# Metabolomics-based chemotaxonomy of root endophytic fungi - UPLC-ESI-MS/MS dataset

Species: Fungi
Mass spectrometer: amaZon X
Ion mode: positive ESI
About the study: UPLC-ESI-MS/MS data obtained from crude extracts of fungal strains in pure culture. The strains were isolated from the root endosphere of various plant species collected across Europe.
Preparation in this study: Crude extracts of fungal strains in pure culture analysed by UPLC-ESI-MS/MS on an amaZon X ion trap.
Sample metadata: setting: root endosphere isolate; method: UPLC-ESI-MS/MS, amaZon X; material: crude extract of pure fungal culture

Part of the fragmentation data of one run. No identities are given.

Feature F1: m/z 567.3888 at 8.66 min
513.0594; 56
531.0790; 434
532.0674; 145
533.1201; 42
547.2867; 48
549.0792; 1000
550.0377; 278

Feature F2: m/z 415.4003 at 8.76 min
119.0838; 1000
120.0142; 55
126.9915; 54
133.0841; 174
151.0140; 46
247.0078; 46
277.0458; 79
279.1061; 63
295.0242; 300
397.1659; 148

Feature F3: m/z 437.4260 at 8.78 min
248.2043; 89
251.1277; 78
285.1014; 102
303.0544; 1000
304.1614; 157
407.1611; 91
418.2418; 140
419.1567; 348
420.3681; 89
421.0849; 142

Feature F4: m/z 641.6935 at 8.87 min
288.0339; 184
289.0881; 51
306.0521; 136
423.2144; 41
492.2184; 52
597.2719; 375
598.2617; 63
623.2427; 1000
624.1786; 346
625.1215; 83

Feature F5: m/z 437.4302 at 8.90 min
293.0566; 365
303.1096; 801
304.0991; 341
383.0505; 302
391.1850; 332
393.2087; 400
402.1128; 286
419.2173; 1000
420.1223; 426
421.2054; 967

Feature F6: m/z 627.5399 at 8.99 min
209.1754; 102
273.0358; 154
290.0688; 375
338.1410; 285
356.2296; 100
498.3086; 124
522.2387; 108
582.3065; 183
610.1966; 1000
611.2413; 270

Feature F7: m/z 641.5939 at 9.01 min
286.0698; 57
288.0442; 119
306.0924; 61
480.1930; 54
597.3029; 285
598.2050; 70
613.2062; 81
623.2124; 1000
624.2141; 298
625.2569; 156

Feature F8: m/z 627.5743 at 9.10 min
273.0764; 82
290.0714; 93
338.2352; 249
356.2045; 67
522.2406; 132
582.2024; 174
583.2418; 90
609.3110; 129
610.2295; 1000
611.1913; 281

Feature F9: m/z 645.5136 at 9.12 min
609.1913; 45
626.2837; 159
627.2538; 1000
628.2236; 395

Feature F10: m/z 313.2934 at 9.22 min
211.1170; 374
225.0855; 316
227.1155; 339
229.1359; 332
253.2106; 283
267.1743; 859
277.1967; 332
294.2172; 647
295.1655; 1000
296.2948; 354

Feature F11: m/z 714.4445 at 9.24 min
294.9863; 168
384.0630; 995
385.0101; 247
681.2128; 1000
682.2835; 308
683.1889; 297
694.2458; 166
695.2468; 353
696.2318; 423
697.2499; 514

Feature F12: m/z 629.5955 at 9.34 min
274.0333; 161
275.0294; 311
292.1143; 347
338.1684; 180
524.1978; 158
585.3789; 93
601.3501; 135
611.2506; 1000
612.2508; 783
613.3096; 245

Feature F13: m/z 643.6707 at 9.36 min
288.0197; 176
306.0872; 126
425.3288; 52
482.2404; 41
494.2702; 68
599.2737; 292
600.2236; 68
625.2289; 1000
626.2083; 382

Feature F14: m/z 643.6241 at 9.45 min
288.0761; 182
306.0638; 96
338.1945; 60
482.2580; 63
494.2372; 53
599.2872; 328
600.2682; 121
625.2579; 1000
626.2310; 382
627.2548; 76

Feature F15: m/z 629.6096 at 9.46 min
274.0308; 189
275.0652; 432
292.0790; 447
338.1769; 206
356.1425; 116
496.2289; 132
524.3031; 199
611.2610; 1000
612.2558; 594
613.2496; 226

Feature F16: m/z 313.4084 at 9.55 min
213.1197; 161
225.1031; 271
227.1636; 460
228.1461; 307
229.1005; 160
239.1461; 164
253.1553; 234
257.0868; 235
267.1691; 1000
295.1272; 411

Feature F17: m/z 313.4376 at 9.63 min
211.1393; 192
225.1098; 185
227.1411; 477
228.1768; 309
231.1253; 149
253.1366; 307
257.1169; 210
267.1749; 1000
268.1322; 209
295.1546; 490

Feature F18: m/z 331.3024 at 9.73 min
227.2104; 124
267.1852; 167
268.1964; 42
277.1751; 45
295.1427; 154
313.1628; 1000
314.1717; 239

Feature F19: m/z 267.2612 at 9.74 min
155.1020; 101
169.0949; 191
171.1199; 190
173.1269; 157
185.1534; 107
197.1055; 411
209.1122; 118
211.0951; 1000
225.1265; 750
239.0589; 103

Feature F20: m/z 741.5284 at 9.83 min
411.1669; 47
493.0727; 88
659.0667; 332
660.0622; 177
677.0422; 1000
677.9891; 232

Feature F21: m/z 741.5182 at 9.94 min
411.2018; 76
429.1277; 61
493.0476; 81
659.1188; 343
660.0287; 230
662.1703; 41
677.0334; 1000
678.0672; 195

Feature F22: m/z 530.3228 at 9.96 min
157.0718; 96
158.0183; 93
175.0670; 631
176.1283; 66
355.7333; 67
356.1548; 1000
357.0285; 75
357.2026; 47
483.1958; 50
512.2261; 186

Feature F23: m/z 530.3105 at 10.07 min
175.0689; 617
356.1885; 1000
357.1945; 186
384.0464; 311
427.1588; 424
428.1592; 191
453.2147; 196
483.1617; 332
511.2631; 221
512.1553; 196

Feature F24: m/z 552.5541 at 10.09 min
197.0305; 567
223.0599; 471
378.1761; 1000
512.0214; 448
516.1017; 268
526.5107; 266
533.0565; 894
534.1368; 713
535.2687; 578
536.2430; 361

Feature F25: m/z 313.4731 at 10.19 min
171.0894; 68
227.1683; 255
228.1828; 152
229.1668; 75
253.1860; 105
257.0858; 72
267.1724; 428
268.1797; 90
295.1579; 249
296.3037; 1000

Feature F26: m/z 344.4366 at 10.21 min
184.1925; 342
186.2090; 1000
187.2144; 190
202.2057; 209
324.3675; 85
325.3065; 51
342.3932; 215

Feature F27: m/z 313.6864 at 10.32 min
211.1767; 52
213.0937; 61
227.1894; 121
228.1896; 100
253.1181; 79
257.1047; 57
267.1564; 376
277.1800; 57
295.1921; 228
296.3083; 1000

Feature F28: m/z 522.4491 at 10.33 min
184.0239; 1000
465.1933; 46
504.2673; 891
505.2546; 248

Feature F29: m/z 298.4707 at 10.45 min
131.0789; 248
140.1786; 162
183.1155; 253
195.0638; 353
202.0845; 1000
217.2404; 360
241.1782; 271
244.9920; 144
271.2100; 562
279.7076; 134

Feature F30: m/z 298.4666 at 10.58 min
111.1303; 321
112.9823; 224
130.0527; 224
138.0920; 325
180.0335; 184
263.1276; 416
279.2413; 1000
280.2361; 448
281.2383; 324
296.2769; 482

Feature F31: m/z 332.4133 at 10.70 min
227.1061; 140
240.2508; 580
241.2317; 62
267.1592; 162
295.1904; 187
312.2625; 42
313.1417; 1000
314.1712; 150

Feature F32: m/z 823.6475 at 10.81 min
477.1827; 405
569.2033; 456
623.2456; 1000
677.3470; 678
751.2577; 535
769.2527; 438
803.2448; 299
804.2914; 390
805.3875; 718
806.5076; 397

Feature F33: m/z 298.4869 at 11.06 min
217.1157; 408
219.1158; 686
232.9597; 505
233.2289; 428
243.1783; 392
263.1119; 683
268.1765; 675
279.0887; 827
279.3088; 1000
280.1055; 717

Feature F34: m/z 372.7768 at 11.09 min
120.1008; 324
259.0225; 153
268.2761; 385
283.3198; 268
296.2769; 120
326.2779; 144
328.3061; 274
353.2864; 603
354.3548; 1000
355.2976; 219

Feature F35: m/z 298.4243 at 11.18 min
139.1158; 330
213.0805; 546
226.0533; 283
234.0218; 436
245.0601; 358
247.1683; 516
263.3145; 283
268.2094; 264
268.9151; 1000
271.3340; 535

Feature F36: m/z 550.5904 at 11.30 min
236.0436; 1000
237.0776; 112
238.0600; 115
294.0639; 125
295.0633; 50
393.1432; 46
465.2101; 112
504.3323; 56
532.3187; 55

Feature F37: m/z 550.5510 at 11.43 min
236.0894; 1000
237.0697; 164
294.0864; 195
343.1565; 144
393.1445; 166
439.3720; 199
451.1937; 291
465.1931; 402
503.2245; 170
533.2374; 340

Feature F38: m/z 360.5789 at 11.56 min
268.2509; 1000
269.2812; 154
341.1763; 89
342.2172; 52

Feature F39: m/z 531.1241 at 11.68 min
273.0673; 50
349.1743; 144
511.3484; 1000
512.3630; 351
513.2892; 54

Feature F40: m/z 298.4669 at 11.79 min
123.0530; 277
184.9281; 569
207.1157; 339
225.9642; 376
253.0217; 512
255.0532; 317
263.2654; 819
279.2466; 1000
280.0222; 491
283.0062; 428

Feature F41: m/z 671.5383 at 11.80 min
310.0355; 692
311.0447; 123
332.0922; 320
333.1287; 91
341.0719; 1000
342.0283; 119
609.8932; 165
610.1782; 190
610.9623; 86
611.2454; 90

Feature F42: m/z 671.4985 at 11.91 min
276.0285; 115
310.0646; 193
332.0421; 118
341.0871; 318
354.1351; 81
635.1740; 86
652.4609; 1000
653.3649; 510
654.4341; 312
669.3357; 82

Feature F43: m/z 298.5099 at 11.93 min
145.1152; 193
221.1779; 365
224.9712; 402
226.8365; 215
240.0846; 510
243.0532; 300
268.9282; 234
279.0128; 310
279.2475; 1000
281.1781; 489

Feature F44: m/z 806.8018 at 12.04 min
266.1053; 59
384.1212; 673
385.1737; 256
545.1719; 352
623.5383; 71
645.2261; 1000
646.2376; 305
647.3489; 59
786.4222; 75
788.3544; 64

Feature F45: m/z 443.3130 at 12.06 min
232.0805; 145
311.2742; 348
364.2717; 191
397.2588; 146
408.2619; 198
423.3145; 1000
424.1975; 746
424.3868; 285
425.2747; 627
426.2603; 347

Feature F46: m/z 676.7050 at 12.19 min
336.1357; 899
337.1244; 151
350.1465; 510
463.2733; 268
481.2083; 192
549.2314; 454
563.2609; 1000
564.1793; 136
658.2264; 560
659.2294; 371

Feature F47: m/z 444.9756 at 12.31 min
285.1464; 119
303.1346; 122
310.0883; 100
365.2625; 132
383.2434; 107
385.3129; 94
409.3188; 95
425.3958; 119
427.2908; 1000
428.2489; 227

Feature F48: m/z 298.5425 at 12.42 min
124.9612; 874
125.8973; 406
180.0219; 431
184.9594; 396
252.0218; 638
253.2720; 591
261.1786; 927
263.9279; 394
278.3345; 423
280.0839; 1000

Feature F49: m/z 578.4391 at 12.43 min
236.0691; 1000
237.0702; 100
238.0644; 86
294.0747; 149
476.4589; 58
531.1343; 75
532.1641; 294
533.2482; 100
560.3524; 94
576.3248; 85

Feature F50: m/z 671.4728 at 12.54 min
236.0849; 59
278.0434; 61
299.0292; 79
310.0232; 1000
311.0349; 342
341.0397; 235
353.1382; 56

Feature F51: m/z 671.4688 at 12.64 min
236.0097; 57
278.0352; 52
295.0034; 83
299.0478; 117
310.0589; 1000
311.0402; 377
341.0533; 301
353.1594; 144

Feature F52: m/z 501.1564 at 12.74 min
206.0363; 151
419.1680; 112
424.3108; 105
439.3053; 269
449.2574; 185
467.2591; 1000
468.3034; 186
481.3167; 263
482.3647; 403
484.2855; 121

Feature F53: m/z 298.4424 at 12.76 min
112.9906; 342
145.1781; 431
163.1469; 336
179.9215; 552
211.1156; 448
251.1784; 439
253.0576; 437
278.2029; 415
279.2929; 1000
279.7860; 336

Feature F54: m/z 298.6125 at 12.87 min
100.9617; 324
124.0532; 386
125.1661; 259
187.1462; 339
235.7807; 370
261.1799; 330
268.3035; 1000
279.1387; 625
280.0545; 252
288.2095; 273

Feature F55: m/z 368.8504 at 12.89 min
228.1938; 577
229.0622; 253
241.0648; 438
255.1648; 264
324.2950; 1000
325.0249; 313
344.9245; 421
346.0946; 327
346.7094; 285
350.1808; 258

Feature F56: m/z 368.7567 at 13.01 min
185.1243; 180
207.0535; 245
223.1468; 245
252.9283; 176
255.1016; 212
281.1250; 201
324.2625; 1000
325.2544; 337
350.4258; 309
352.1440; 224

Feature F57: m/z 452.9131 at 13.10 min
172.2156; 71
309.1472; 132
310.3790; 103
312.3403; 1000
313.3625; 283
325.1603; 124
411.1306; 140
413.1957; 113
431.7671; 49
435.2336; 52

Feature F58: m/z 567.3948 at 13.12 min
251.1096; 152
272.0220; 152
283.2884; 199
399.1653; 822
400.2256; 316
423.2777; 302
479.2040; 1000
480.2484; 423
481.2927; 278
509.2412; 312

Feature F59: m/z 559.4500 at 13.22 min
439.3159; 1000
440.3513; 201
441.4137; 74
479.2909; 163
523.3739; 82
541.2689; 77
542.2715; 70

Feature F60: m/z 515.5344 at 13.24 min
327.1597; 620
330.2095; 787
395.2511; 727
398.1782; 559
435.2999; 1000
454.3271; 784
475.9234; 845
478.3025; 577
496.2813; 837
496.5734; 718
